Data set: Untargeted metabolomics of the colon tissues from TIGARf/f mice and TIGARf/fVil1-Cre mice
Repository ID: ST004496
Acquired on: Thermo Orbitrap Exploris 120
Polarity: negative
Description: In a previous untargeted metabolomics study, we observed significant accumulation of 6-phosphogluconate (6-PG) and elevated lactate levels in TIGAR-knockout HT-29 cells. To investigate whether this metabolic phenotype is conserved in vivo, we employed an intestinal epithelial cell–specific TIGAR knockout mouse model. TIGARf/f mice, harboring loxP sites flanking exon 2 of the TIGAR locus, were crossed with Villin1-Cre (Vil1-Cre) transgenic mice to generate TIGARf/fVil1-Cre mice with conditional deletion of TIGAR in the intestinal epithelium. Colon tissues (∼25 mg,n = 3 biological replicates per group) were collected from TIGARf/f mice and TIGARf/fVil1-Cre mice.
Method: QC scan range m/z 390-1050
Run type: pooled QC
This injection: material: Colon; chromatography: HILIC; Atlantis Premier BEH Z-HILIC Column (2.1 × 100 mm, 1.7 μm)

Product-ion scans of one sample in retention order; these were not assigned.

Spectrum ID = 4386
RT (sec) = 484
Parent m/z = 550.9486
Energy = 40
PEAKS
203.0870 <100>
202.0788 <90>
201.0708 <37>
141.0172 <7>
59.0140 <5>
304.9412 <4>
116.9728 <4>
222.9357 <3>

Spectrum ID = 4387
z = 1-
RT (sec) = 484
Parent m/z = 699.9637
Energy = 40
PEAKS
202.0788 <100>
203.0872 <95>
201.0717 <47>
61.9884 <6>
331.9597 <4>
202.9799 <3>
154.8669 <3>
499.4242 <3>
399.0289 <3>

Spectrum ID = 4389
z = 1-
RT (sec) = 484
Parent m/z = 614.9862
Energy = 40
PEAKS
203.0870 <100>
202.0788 <85>
201.0714 <42>
59.0139 <6>
246.9814 <6>
141.0170 <5>
204.9708 <4>
188.9399 <4>
203.0511 <3>

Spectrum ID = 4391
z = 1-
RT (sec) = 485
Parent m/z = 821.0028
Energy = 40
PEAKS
203.0869 <100>
202.0788 <98>
201.0714 <42>
61.9884 <6>
246.9805 <5>
202.9779 <4>
219.0834 <3>
335.7947 <3>

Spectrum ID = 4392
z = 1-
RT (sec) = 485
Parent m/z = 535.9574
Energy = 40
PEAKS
203.0871 <100>
202.0788 <94>
201.0713 <49>
61.9887 <7>
153.8361 <3>

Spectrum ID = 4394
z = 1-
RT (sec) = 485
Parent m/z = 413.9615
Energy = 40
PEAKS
202.0788 <100>
203.0871 <100>
201.0714 <45>
61.9884 <22>
249.9560 <8>
143.9916 <4>
202.9784 <4>

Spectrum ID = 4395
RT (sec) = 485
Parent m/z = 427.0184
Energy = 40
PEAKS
203.0874 <100>
202.0788 <97>
201.0716 <44>
59.0140 <17>
141.0174 <15>
246.9826 <3>
203.0525 <3>

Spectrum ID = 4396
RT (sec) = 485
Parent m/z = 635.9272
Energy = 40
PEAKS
202.0788 <100>
203.0874 <98>
201.0717 <44>
61.9883 <13>
143.9915 <5>
307.9161 <4>

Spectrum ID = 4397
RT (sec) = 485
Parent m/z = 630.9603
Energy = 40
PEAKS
203.0873 <100>
202.0788 <87>
201.0717 <46>
219.0809 <3>
606.9524 <3>
202.9763 <3>
146.1292 <3>

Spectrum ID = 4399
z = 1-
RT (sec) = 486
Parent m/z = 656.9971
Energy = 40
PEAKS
203.0872 <100>
202.0788 <94>
201.0715 <43>
246.9812 <15>
141.0167 <14>
59.0139 <13>
328.9857 <11>
410.9861 <7>
61.9884 <3>

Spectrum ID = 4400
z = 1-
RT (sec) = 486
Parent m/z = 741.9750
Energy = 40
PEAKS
203.0869 <100>
202.0788 <88>
201.0716 <51>
61.9884 <7>
202.9777 <5>

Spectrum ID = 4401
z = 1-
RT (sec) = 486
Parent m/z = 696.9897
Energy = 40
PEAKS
203.0869 <100>
202.0788 <95>
201.0715 <52>
141.0169 <5>
246.9831 <5>
204.9718 <4>
188.9396 <3>

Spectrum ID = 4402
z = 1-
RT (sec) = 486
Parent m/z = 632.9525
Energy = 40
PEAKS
202.0788 <100>
203.0873 <96>
201.0716 <46>
141.0175 <9>
222.9367 <6>
59.0140 <5>
110.1080 <3>

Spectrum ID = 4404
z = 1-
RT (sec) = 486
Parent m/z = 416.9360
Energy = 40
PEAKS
203.0870 <100>
202.0788 <93>
201.0717 <41>
61.9884 <6>
202.1028 <5>

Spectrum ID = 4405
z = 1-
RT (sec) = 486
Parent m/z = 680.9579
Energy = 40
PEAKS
203.0870 <100>
202.0788 <93>
201.0715 <42>
270.9433 <5>
188.9396 <4>

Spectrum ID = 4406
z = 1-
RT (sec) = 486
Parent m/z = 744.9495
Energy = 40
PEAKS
203.0869 <100>
202.0788 <98>
201.0717 <55>
61.9887 <8>
202.9778 <6>
146.9660 <4>

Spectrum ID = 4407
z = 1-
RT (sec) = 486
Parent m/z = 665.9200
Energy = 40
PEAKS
203.0871 <100>
202.0788 <85>
201.0714 <47>
61.9886 <9>
203.0504 <5>
202.9774 <4>
146.9658 <3>

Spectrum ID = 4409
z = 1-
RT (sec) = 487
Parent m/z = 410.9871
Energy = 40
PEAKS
203.0871 <100>
202.0788 <88>
201.0716 <46>
59.0139 <35>
246.9813 <34>
141.0169 <25>
328.9847 <5>

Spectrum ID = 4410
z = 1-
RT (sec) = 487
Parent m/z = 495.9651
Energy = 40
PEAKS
203.0873 <100>
202.0788 <87>
201.0718 <36>
61.9885 <18>
249.9564 <6>
331.9583 <5>
143.9916 <4>

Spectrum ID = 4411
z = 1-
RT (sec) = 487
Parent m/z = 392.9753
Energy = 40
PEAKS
202.0788 <100>
203.0872 <98>
201.0717 <41>
61.9886 <12>
146.9665 <8>
392.9743 <6>

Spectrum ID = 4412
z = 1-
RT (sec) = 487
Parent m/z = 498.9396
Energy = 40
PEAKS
203.0870 <100>
202.0788 <90>
201.0716 <42>
61.9883 <11>
146.9661 <6>
174.0004 <3>

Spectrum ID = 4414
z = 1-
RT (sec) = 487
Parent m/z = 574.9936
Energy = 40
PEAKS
203.0873 <100>
202.0788 <83>
201.0714 <38>
246.9804 <19>
59.0139 <18>
328.9857 <16>
141.0166 <14>
283.0371 <3>

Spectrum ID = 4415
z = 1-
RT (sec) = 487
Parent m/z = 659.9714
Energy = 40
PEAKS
203.0876 <100>
202.0788 <91>
201.0715 <40>
61.9884 <18>
331.9606 <12>
249.9576 <5>
143.9915 <4>
594.1321 <3>
371.0142 <3>
268.9220 <3>

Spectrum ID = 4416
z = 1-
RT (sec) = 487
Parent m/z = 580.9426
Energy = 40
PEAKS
203.0870 <100>
202.0788 <88>
201.0721 <42>
61.9886 <12>
146.9665 <9>
334.9329 <5>
331.9609 <4>

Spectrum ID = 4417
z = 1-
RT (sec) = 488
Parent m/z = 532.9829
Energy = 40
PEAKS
203.0872 <100>
202.0788 <98>
201.0712 <41>
59.0141 <8>
328.9849 <4>
61.9886 <4>
246.9821 <3>
385.2706 <3>
272.1053 <3>

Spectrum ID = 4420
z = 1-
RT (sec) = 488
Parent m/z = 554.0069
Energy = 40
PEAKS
203.0874 <100>
202.0788 <85>
201.0718 <38>
61.9886 <13>
143.9917 <7>
307.9152 <5>
170.2145 <3>
506.4982 <3>

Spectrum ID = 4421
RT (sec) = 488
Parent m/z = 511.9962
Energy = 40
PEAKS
203.0870 <100>
202.0788 <92>
201.0717 <40>
61.9885 <18>
143.9923 <5>
448.0152 <3>
142.9746 <3>
395.9810 <3>
431.3180 <3>

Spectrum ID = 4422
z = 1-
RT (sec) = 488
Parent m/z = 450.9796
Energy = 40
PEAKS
203.0870 <100>
202.0788 <80>
201.0714 <43>
59.0139 <7>
204.9704 <5>

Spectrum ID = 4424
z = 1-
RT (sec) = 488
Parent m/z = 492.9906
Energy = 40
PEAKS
203.0871 <100>
202.0788 <97>
201.0715 <45>
246.9813 <16>
141.0168 <14>
328.9829 <14>
59.0139 <14>
219.0793 <4>
202.0586 <3>

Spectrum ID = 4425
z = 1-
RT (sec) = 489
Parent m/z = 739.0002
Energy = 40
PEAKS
203.0871 <100>
202.0788 <90>
201.0713 <41>
246.9808 <14>
141.0170 <8>
59.0138 <7>
328.9833 <5>
61.9885 <4>
410.9875 <4>
207.9197 <3>
